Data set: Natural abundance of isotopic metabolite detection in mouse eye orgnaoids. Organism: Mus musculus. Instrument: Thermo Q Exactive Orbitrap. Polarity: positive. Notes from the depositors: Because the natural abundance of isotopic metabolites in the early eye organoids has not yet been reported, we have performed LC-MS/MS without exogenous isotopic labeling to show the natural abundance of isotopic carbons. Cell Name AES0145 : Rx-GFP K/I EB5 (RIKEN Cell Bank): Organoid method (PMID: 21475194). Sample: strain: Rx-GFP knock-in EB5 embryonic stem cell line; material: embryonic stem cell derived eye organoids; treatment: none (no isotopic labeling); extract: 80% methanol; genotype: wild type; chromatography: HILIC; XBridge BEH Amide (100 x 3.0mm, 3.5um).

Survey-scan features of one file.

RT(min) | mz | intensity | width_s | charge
18.29 | 190.182 | 9.7e4 | 13 | -
18.29 | 186.113 | 8.3e4 | 16 | -
18.31 | 123.060 | 1.1e5 | 10 | -
18.31 | 94.546 | 8.9e4 | 10 | -
18.31 | 144.065 | 8.8e4 | 69 | -
18.31 | 114.558 | 7.2e4 | 10 | -
18.34 | 101.071 | 1.7e5 | 25 | -
18.34 | 247.166 | 1.0e5 | 21 | -
18.34 | 123.060 | 9.4e4 | 13 | -
18.34 | 114.070 | 9.3e4 | 13 | -
18.34 | 248.205 | 8.4e4 | 26 | -
18.40 | 126.021 | 1.8e5 | 136 | -
18.40 | 147.076 | 1.0e5 | 18 | -
18.42 | 172.152 | 1.1e5 | 56 | -
18.42 | 131.072 | 9.2e4 | 36 | -
18.42 | 151.117 | 7.8e4 | 18 | -
18.42 | 140.071 | 7.3e4 | 13 | -
18.48 | 99.055 | 1.3e5 | 319 | -
18.48 | 168.123 | 1.2e5 | 81 | -
18.48 | 170.128 | 9.3e4 | 36 | -
18.48 | 133.099 | 8.8e4 | 33 | -
18.48 | 128.089 | 8.0e4 | 8 | -
18.51 | 131.091 | 5.8e5 | 33 | -
18.51 | 116.108 | 3.5e5 | 41 | -
18.51 | 116.075 | 1.2e5 | 28 | -
18.51 | 118.090 | 1.1e5 | 13 | -
18.51 | 173.078 | 1.1e5 | 16 | -
18.51 | 122.071 | 7.4e4 | 13 | -
18.53 | 132.097 | 2.2e5 | 48 | -
18.53 | 103.077 | 6.7e4 | 16 | -
18.56 | 166.048 | 1.2e5 | 25 | -
18.56 | 146.136 | 7.7e4 | 30 | -
18.59 | 112.896 | 4.1e5 | 8 | -
18.59 | 79.074 | 8.1e4 | 23 | -
18.62 | 171.185 | 7.3e5 | 49 | -
18.62 | 260.243 | 8.1e4 | 20 | -
18.64 | 165.044 | 2.0e5 | 135 | -
18.64 | 101.071 | 1.9e5 | 15 | -
18.64 | 262.977 | 1.0e5 | 67 | -
18.67 | 123.051 | 1.2e5 | 151 | -
